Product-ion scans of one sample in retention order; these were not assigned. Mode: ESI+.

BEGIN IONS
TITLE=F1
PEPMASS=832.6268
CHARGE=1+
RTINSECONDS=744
109.102 50
209.138 48
281.182 62
646.511 54
832.625 999
END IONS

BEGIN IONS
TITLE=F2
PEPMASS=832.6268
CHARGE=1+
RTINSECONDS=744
59.049 37
183.172 47
185.130 72
277.195 96
280.165 71
488.396 56
503.415 62
661.512 71
775.586 30
832.625 999
END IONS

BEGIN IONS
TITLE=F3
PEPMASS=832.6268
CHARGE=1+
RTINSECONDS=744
93.069 390
95.009 503
123.027 328
155.102 326
181.081 258
185.040 279
193.103 325
404.345 812
418.363 383
832.627 999
END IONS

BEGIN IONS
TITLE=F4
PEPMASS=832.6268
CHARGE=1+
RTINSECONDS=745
137.094 120
179.969 44
207.033 31
261.169 90
523.349 34
591.445 51
725.572 47
832.627 999
END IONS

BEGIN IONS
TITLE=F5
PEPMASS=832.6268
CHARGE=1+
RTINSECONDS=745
69.068 350
141.053 265
141.070 187
147.118 422
180.096 189
201.034 318
405.356 214
790.601 228
818.921 151
832.623 999
END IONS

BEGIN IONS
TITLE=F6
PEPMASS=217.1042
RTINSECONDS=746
82.067 268
176.241 48
177.110 221
217.105 999
END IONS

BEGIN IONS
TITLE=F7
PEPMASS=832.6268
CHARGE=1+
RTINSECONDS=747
233.042 51
298.268 13
457.363 27
565.388 147
618.486 28
637.460 24
816.849 16
832.628 999
END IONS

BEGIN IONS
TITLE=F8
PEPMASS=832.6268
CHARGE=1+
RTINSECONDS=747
72.088 560
113.021 591
119.086 285
148.081 543
170.963 302
195.115 429
404.351 224
480.295 202
616.437 389
832.622 999
END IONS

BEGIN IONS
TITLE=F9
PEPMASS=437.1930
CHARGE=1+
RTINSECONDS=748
294.124 999
END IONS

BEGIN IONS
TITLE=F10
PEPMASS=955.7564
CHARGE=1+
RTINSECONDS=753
321.243 5
955.757 999
END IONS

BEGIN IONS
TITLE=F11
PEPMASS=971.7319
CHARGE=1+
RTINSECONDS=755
74.095 135
579.496 29
755.565 23
924.807 41
956.896 26
971.729 999
END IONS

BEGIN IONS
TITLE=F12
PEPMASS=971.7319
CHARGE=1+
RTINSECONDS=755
271.226 182
298.131 175
301.113 83
347.293 159
467.376 59
701.930 98
926.675 27
927.882 49
939.905 96
971.731 999
END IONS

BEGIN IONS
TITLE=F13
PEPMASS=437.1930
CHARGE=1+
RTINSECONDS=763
227.201 103
437.194 999
END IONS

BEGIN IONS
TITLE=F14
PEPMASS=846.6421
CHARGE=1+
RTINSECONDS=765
190.135 39
255.233 31
351.195 9
506.931 19
523.445 26
719.044 15
846.642 999
END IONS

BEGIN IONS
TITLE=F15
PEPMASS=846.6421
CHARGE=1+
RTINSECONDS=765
59.049 26
99.115 80
133.100 32
187.187 27
370.281 34
467.323 35
495.310 42
686.547 28
776.632 43
846.641 999
END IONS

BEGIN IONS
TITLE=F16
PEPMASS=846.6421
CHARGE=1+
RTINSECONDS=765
68.993 227
84.017 262
95.046 288
113.019 656
119.087 241
181.082 277
185.041 414
418.362 409
495.307 224
846.643 999
END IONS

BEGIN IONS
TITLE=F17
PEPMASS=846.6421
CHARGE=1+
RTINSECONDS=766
371.102 36
416.204 31
450.285 24
494.311 17
563.390 11
576.498 23
677.483 12
701.422 13
829.820 31
846.644 999
END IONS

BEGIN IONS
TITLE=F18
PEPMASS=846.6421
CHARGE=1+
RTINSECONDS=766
95.010 38
111.028 29
185.039 39
372.961 43
418.361 29
440.320 17
513.438 14
522.294 28
595.528 22
846.641 999
END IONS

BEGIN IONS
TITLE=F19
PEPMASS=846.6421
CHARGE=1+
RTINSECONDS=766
95.008 302
113.018 303
185.041 539
188.141 291
203.052 179
226.103 161
418.364 356
419.368 203
494.314 175
846.645 999
END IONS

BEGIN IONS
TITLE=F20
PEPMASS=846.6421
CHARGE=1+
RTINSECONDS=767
220.144 30
371.098 25
522.292 12
545.499 20
585.562 33
588.393 16
590.543 14
619.385 9
810.563 9
846.644 999
END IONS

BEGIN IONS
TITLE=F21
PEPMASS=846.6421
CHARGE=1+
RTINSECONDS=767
55.055 50
57.071 44
185.041 36
286.186 43
418.362 23
419.367 16
493.259 12
555.440 29
794.493 16
846.641 999
END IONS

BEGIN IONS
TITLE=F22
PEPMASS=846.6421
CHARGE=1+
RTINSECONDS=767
69.069 186
112.011 124
121.100 168
157.046 282
185.042 275
279.169 149
418.366 349
419.370 127
522.295 159
846.642 999
END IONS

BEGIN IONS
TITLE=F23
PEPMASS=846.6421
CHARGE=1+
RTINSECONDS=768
147.117 21
183.101 13
331.154 28
343.186 17
546.380 14
659.595 8
666.570 12
675.520 12
754.576 11
846.641 999
END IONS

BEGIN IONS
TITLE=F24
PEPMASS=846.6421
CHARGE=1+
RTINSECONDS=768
193.121 51
199.112 27
241.164 25
249.163 31
279.228 24
418.372 38
507.319 45
535.390 45
585.424 24
846.640 999
END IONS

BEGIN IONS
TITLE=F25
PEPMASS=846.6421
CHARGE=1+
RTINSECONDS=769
66.031 215
71.084 212
113.021 214
203.050 167
418.365 400
419.364 222
489.401 167
494.313 224
667.588 231
846.645 999
END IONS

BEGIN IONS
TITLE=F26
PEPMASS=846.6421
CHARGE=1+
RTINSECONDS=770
96.016 46
147.063 42
196.125 16
276.193 25
283.167 27
355.068 24
419.371 25
664.605 22
829.634 17
846.641 999
END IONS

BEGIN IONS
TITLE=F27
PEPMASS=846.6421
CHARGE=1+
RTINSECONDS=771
222.157 16
253.211 17
276.185 16
330.185 16
341.218 8
620.895 42
646.502 8
649.509 18
702.546 11
846.641 999
END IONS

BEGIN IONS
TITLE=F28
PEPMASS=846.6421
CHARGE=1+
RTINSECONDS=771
112.048 68
157.098 30
213.142 30
237.168 26
299.229 22
418.363 51
593.322 25
666.571 22
684.586 24
846.642 999
END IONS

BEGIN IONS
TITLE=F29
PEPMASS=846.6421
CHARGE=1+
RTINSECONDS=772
157.101 61
367.211 9
418.365 23
429.085 29
541.340 10
549.488 14
636.374 61
799.481 5
846.643 999
END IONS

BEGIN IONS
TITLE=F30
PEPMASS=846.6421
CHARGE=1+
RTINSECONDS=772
113.020 75
183.060 40
235.149 50
285.270 28
289.198 30
294.190 37
553.217 39
684.582 53
702.493 29
846.642 999
END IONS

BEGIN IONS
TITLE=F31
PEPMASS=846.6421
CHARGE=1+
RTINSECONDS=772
67.053 134
68.048 85
84.017 97
113.021 332
121.100 135
185.041 312
187.044 95
418.367 200
419.371 265
846.642 999
END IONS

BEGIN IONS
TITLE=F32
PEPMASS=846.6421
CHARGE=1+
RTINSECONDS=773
109.098 33
323.153 21
328.211 28
418.367 6
577.365 13
636.232 12
691.548 26
846.642 999
END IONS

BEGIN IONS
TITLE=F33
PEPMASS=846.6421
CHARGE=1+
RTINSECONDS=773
173.128 27
203.049 49
203.138 38
242.199 43
261.159 47
301.210 32
315.189 27
355.068 48
494.310 46
846.641 999
END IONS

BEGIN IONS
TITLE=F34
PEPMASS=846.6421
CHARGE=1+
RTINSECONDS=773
73.048 243
82.038 214
95.009 361
109.100 189
113.019 233
119.084 225
143.087 148
185.040 193
418.359 229
846.641 999
END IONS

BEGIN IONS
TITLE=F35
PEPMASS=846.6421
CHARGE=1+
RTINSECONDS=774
405.288 16
418.370 13
597.392 9
742.497 29
772.569 17
780.381 28
811.822 17
813.793 19
830.727 23
846.643 999
END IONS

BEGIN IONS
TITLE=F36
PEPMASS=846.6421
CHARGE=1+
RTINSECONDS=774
156.041 57
185.040 29
319.203 14
421.255 49
436.360 22
486.306 35
496.311 28
559.430 78
619.381 27
846.641 999
END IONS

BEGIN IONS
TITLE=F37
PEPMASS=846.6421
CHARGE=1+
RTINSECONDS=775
109.100 67
219.135 8
494.302 24
591.568 36
675.509 25
711.161 50
713.778 11
795.150 14
812.364 42
846.642 999
END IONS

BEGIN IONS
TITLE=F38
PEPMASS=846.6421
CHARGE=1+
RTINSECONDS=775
81.068 247
96.056 182
138.086 363
141.050 293
145.098 271
157.045 226
203.144 345
211.147 354
494.305 194
846.639 999
END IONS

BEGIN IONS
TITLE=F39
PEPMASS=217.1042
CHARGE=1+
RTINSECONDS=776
115.055 994
121.088 999
127.052 315
129.067 187
END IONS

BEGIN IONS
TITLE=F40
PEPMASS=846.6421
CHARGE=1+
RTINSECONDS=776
95.009 20
355.080 8
371.098 28
522.308 28
534.093 10
591.492 51
626.958 14
627.010 12
755.597 32
846.639 999
END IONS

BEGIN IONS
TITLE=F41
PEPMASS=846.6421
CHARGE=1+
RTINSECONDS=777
83.084 51
120.088 69
155.104 31
220.174 56
367.241 54
435.270 34
488.409 50
646.536 37
812.827 26
846.642 999
END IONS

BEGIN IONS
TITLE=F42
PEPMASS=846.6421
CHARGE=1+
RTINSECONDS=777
111.116 257
112.045 274
118.078 241
203.044 364
250.135 319
290.161 349
328.213 395
461.287 331
494.303 225
846.637 999
END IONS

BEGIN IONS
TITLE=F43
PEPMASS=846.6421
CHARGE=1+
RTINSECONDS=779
183.062 76
418.367 64
566.463 76
704.293 45
756.591 24
846.645 999
END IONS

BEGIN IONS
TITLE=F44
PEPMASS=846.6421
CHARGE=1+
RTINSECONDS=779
187.074 82
213.162 69
245.225 123
291.138 70
331.265 15
477.302 74
630.495 30
688.488 53
704.555 44
846.640 999
END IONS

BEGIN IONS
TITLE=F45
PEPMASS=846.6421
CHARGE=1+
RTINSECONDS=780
113.021 142
138.053 150
138.089 239
300.186 173
316.133 244
418.364 722
419.373 145
494.310 322
589.401 254
846.639 999
END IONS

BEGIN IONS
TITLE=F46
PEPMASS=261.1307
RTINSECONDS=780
217.105 260
217.164 10
261.133 999
END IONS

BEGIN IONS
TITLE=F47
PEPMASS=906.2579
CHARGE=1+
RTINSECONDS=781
221.083 460
281.051 141
295.104 168
355.070 831
356.069 269
429.089 999
430.087 479
505.101 139
605.550 198
906.258 492
END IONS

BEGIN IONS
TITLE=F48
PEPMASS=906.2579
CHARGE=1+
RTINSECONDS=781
147.065 413
207.031 633
221.084 784
281.050 536
341.017 649
342.020 435
355.070 999
356.072 462
357.065 410
429.086 524
END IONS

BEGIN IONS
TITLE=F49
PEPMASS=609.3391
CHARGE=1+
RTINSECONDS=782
71.087 88
90.977 80
121.065 34
263.178 61
281.185 48
437.320 56
475.142 43
486.382 28
591.447 87
609.335 999
END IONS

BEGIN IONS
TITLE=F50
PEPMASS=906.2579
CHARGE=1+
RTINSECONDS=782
73.046 703
147.065 414
207.033 450
221.084 852
266.998 370
281.051 694
341.016 999
355.070 906
356.071 603
429.086 641
END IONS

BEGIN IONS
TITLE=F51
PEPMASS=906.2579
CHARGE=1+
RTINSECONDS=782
73.046 999
147.064 405
207.033 316
221.083 455
266.999 198
281.051 285
282.047 144
341.017 172
355.067 156
400.983 169
END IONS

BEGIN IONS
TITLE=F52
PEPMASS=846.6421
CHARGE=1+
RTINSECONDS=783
281.053 43
341.302 38
349.250 47
561.428 13
792.511 24
846.640 999
END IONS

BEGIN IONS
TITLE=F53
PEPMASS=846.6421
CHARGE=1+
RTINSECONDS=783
173.132 227
197.132 113
391.272 53
440.948 64
457.303 75
554.216 81
707.479 92
711.609 146
800.619 62
846.639 999
END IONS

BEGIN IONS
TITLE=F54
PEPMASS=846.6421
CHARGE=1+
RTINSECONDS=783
73.027 216
82.038 411
167.028 318
186.099 434
207.117 360
418.368 207
420.370 339
494.307 320
509.318 422
846.643 999
END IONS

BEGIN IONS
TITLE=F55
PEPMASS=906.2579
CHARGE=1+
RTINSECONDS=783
221.083 377
281.049 302
295.102 243
355.069 859
356.070 230
429.086 999
430.088 554
431.092 279
503.103 182
906.259 627
END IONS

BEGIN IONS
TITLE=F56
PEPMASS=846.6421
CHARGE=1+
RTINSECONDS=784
95.009 112
186.100 33
203.141 158
245.131 75
277.199 109
441.350 27
548.451 67
661.512 35
827.606 45
846.641 999
END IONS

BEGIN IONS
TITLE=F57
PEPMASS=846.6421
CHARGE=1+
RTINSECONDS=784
117.088 83
155.105 131
223.094 29
261.215 83
283.260 43
499.399 33
559.355 34
647.678 6
789.495 12
846.643 999
END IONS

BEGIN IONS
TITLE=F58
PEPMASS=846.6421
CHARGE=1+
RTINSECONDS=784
55.056 316
107.084 110
109.098 237
121.099 86
272.086 229
273.158 104
316.138 312
418.359 250
828.624 74
846.639 999
END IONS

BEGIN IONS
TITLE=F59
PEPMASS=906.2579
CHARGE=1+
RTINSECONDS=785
73.047 572
147.064 351
207.032 611
221.084 972
222.083 292
266.999 312
281.051 567
341.017 896
355.069 999
429.088 489
END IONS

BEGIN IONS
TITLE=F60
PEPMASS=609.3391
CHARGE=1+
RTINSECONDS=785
71.084 75
609.337 999
END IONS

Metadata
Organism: Tunicata
Instrument: 6545 Q-TOF LC/MS
Study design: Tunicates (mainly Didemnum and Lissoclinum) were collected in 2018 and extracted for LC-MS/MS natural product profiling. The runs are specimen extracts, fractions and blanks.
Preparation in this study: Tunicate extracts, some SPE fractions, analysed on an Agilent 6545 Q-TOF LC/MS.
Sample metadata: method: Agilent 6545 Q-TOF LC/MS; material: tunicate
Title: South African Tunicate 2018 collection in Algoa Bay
